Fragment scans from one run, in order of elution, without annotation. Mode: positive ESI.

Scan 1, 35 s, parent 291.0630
229.026 100
185.000 59
211.016 19
230.029 10
186.003 4
212.019 3
203.011 3
122.060 2
246.134 2
228.124 2
166.990 2

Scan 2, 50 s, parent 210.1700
149.060 100
105.034 56
187.028 4
87.044 2
95.049 2

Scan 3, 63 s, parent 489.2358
329.127 100
311.115 31
187.028 26
205.039 24
330.129 20
140.069 13
199.064 8
167.968 4
123.043 4

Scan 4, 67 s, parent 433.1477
433.146 100
123.044 25
140.069 25
330.090 5
175.037 5
297.971 5
429.397 4
199.130 4
163.993 4
142.878 4
106.882 4

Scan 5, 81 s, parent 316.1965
87.044 100
149.060 95
175.096 25
105.033 17
150.063 13
131.070 7
263.149 6
89.060 5
88.047 4
157.086 3
165.055 3
176.100 2
73.029 2
59.050 2

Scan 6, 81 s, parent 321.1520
303.141 100
321.152 76
304.145 15
241.144 2

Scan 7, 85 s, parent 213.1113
169.086 100
195.101 85
213.110 82
151.075 46
107.085 34
177.091 33
149.096 29
153.091 21
131.085 18
123.080 14
135.080 13
170.089 12
133.101 11
196.105 11
121.101 10
109.065 10
150.063 8
105.070 6
93.070 6
133.065 5
178.095 5
111.080 5
152.079 5
159.081 4
106.037 4
91.054 4
79.054 3
149.060 3

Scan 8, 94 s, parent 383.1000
383.095 100
70.065 2
187.133 2
365.168 1
100.112 1
183.113 1
89.060 1
323.073 1
81.070 1
112.064 1
267.092 1
223.094 1
85.043 1
89.124 1
115.918 1
57.031 1

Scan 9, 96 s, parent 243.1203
243.120 100
113.060 14
109.065 14
123.080 14
99.044 14
198.112 12
95.049 11
149.096 10
207.137 9
224.149 8
207.102 8
227.091 8
102.091 8
107.086 7
165.091 7
167.107 6
209.081 6
71.049 6
74.097 6
101.060 6
125.096 6
81.070 6
97.028 6
95.085 5
178.142 5
189.091 5
181.050 5
111.080 4

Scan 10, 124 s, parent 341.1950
341.193 100
99.044 7
267.156 6
323.190 6
123.080 5
109.065 5
153.091 5
125.096 4
83.049 4
85.065 4
97.065 4
133.086 4
89.060 4
95.049 4
137.060 3
107.085 3
57.034 3
70.065 3
131.071 3
59.049 3
135.081 3
111.080 3
93.070 3
149.096 3
81.070 3
103.039 3
71.049 3
125.059 3

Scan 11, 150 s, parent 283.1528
283.152 100
265.143 91
99.044 88
223.133 73
247.133 52
205.122 47
231.138 46
163.112 39
101.060 36
227.128 36
137.096 27
249.148 27
191.107 25
145.101 25
95.086 25
93.070 24
171.117 23
135.117 20
266.147 19
107.086 18
173.096 18
97.065 17
81.070 17
119.086 17
95.049 17
71.049 17
109.065 15
123.080 15

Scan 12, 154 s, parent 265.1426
265.141 100
247.133 17
173.060 16
165.091 14
197.012 14
205.086 12
99.044 12
67.055 11
205.123 11
107.086 9
81.070 9
109.065 8
149.058 8
145.065 8
137.096 8
93.070 8
187.112 8
149.096 8
123.080 8
105.070 8
135.081 8
95.086 8
131.049 7
105.033 7
121.065 7
121.101 7
217.086 7
159.117 7

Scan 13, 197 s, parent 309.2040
309.203 100
99.044 52
291.195 37
71.049 17
273.185 16
123.080 14
193.122 13
165.128 13
81.070 13
95.086 11
109.101 11
93.070 11
107.086 11
121.101 10
245.190 9
119.086 9
69.070 9
133.101 9
147.117 9
105.070 9
292.198 8
179.107 8
125.096 8
165.091 8
109.065 8
163.112 7
149.096 7
99.081 7

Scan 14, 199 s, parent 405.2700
95.086 100
125.096 96
183.102 85
81.070 78
109.101 63
107.086 61
93.070 59
121.101 55
67.055 50
97.101 48
123.081 47
99.081 45
83.086 45
155.107 43
137.096 40
212.119 38
165.091 37
149.096 35
71.086 35
133.101 34
55.055 33
95.049 33
69.070 32
173.117 32
85.065 31
289.141 31
387.248 31
279.231 31

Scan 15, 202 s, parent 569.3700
569.366 100
125.096 27
143.107 23
107.086 21
109.101 20
95.086 20
81.070 17
123.081 17
93.070 15
99.044 15
59.050 15
89.060 13
83.086 13
71.049 12
133.102 12
95.049 12
97.101 11
109.065 11
149.096 11
183.102 11
153.091 10
155.107 10
119.086 10
127.112 10
165.091 10
163.112 10
121.101 10
141.091 10

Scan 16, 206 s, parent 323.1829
323.183 100
165.089 38
81.070 29
149.060 29
99.081 28
71.086 27
305.174 26
95.086 25
153.091 24
93.070 20
305.210 20
135.081 20
107.085 20
109.065 19
287.164 18
69.070 17
125.096 17
208.133 17
99.044 17
121.101 17
149.096 16
123.081 16
109.101 16
127.112 16
221.081 16
207.138 16
95.049 16
119.086 15

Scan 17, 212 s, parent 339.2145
339.214 100
95.086 26
211.094 24
81.070 19
107.086 15
109.101 14
123.080 14
93.070 14
99.080 13
119.086 12
133.101 12
151.112 11
67.055 11
145.101 11
71.086 11
121.101 11
183.102 10
109.065 10
151.075 9
99.044 9
135.117 9
147.117 9
127.112 9
125.096 9
105.070 9
149.096 9
57.070 8
55.055 8

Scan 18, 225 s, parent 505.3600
505.355 100
109.101 29
95.086 29
149.060 28
81.070 26
125.096 23
59.050 23
107.086 21
93.070 19
121.101 17
111.080 15
119.086 14
89.060 14
149.096 13
97.101 13
133.101 13
143.107 12
135.117 12
147.117 12
69.070 12
487.343 12
109.065 12
83.086 11
123.081 11
277.216 11
67.055 11
159.116 11
145.101 11

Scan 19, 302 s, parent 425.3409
71.086 100
57.070 97
95.086 80
81.070 80
69.070 61
85.101 60
109.101 51
93.070 50
83.086 43
107.086 43
133.101 42
135.117 42
97.101 40
149.132 40
199.149 38
379.338 38
285.184 38
121.101 36
157.101 35
145.101 34
105.070 33
239.180 33
89.060 32
159.117 31
119.086 31
123.117 31
97.065 31
180.990 31

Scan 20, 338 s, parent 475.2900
363.172 100
251.047 80
307.109 72
57.070 24
364.176 22
419.235 16
211.094 10
308.113 9
252.050 7
95.049 7
420.239 5
109.101 3
71.086 3
96.053 3
81.070 3
95.086 3
69.070 2
83.086 2
447.346 2
147.117 2
89.060 2

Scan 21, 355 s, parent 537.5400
282.278 100
281.295 36
299.306 27
283.282 19
99.044 15
211.133 12
193.122 11
175.112 9
113.060 7
133.101 7
537.537 6
101.060 5
57.070 5
89.060 5
300.309 4
85.065 4
105.070 3
147.117 2
81.070 2
55.055 2

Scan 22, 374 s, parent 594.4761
99.044 100
310.308 44
71.049 24
309.327 16
311.313 10
327.336 10
95.086 5
100.047 5
81.070 4
93.070 3
109.101 3
135.117 3
121.102 3
165.091 3
137.096 3
160.960 3
107.086 3
125.060 3
183.100 2
111.080 2
57.070 2
298.214 2
100.078 2
67.055 2

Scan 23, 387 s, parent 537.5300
282.278 100
281.295 36
299.305 24
283.282 17
537.532 6
299.061 3
300.307 3
95.085 2

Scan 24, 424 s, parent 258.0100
87.977 100
104.008 80
190.020 19
147.014 19
80.948 17
105.003 10
90.977 8
148.009 5
155.964 4
120.987 4
122.983 2

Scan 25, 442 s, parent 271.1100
230.140 100
231.124 44
135.003 38
162.998 25
149.071 9
90.977 9
184.888 9
124.087 8
148.087 6
213.113 6
230.090 3
225.111 3
254.248 3
189.113 2

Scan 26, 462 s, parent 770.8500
226.952 100
158.964 55
90.977 50
362.927 15
430.914 6
294.938 4
227.955 3

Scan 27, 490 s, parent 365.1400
365.136 100
90.977 20
285.295 4
65.911 4

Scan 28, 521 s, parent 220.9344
90.977 100
178.123 34
119.049 31
58.066 23
163.039 10
105.034 7
91.054 4
111.968 3
135.044 3
161.097 3
174.985 3
153.980 2

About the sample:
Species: Homo sapiens
Mass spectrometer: Q Exactive
This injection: method: C18 reverse phase, positive ESI, Q Exactive; extract: ethanol-water (9:1); material: arm skin swab; time: day 3
Accession: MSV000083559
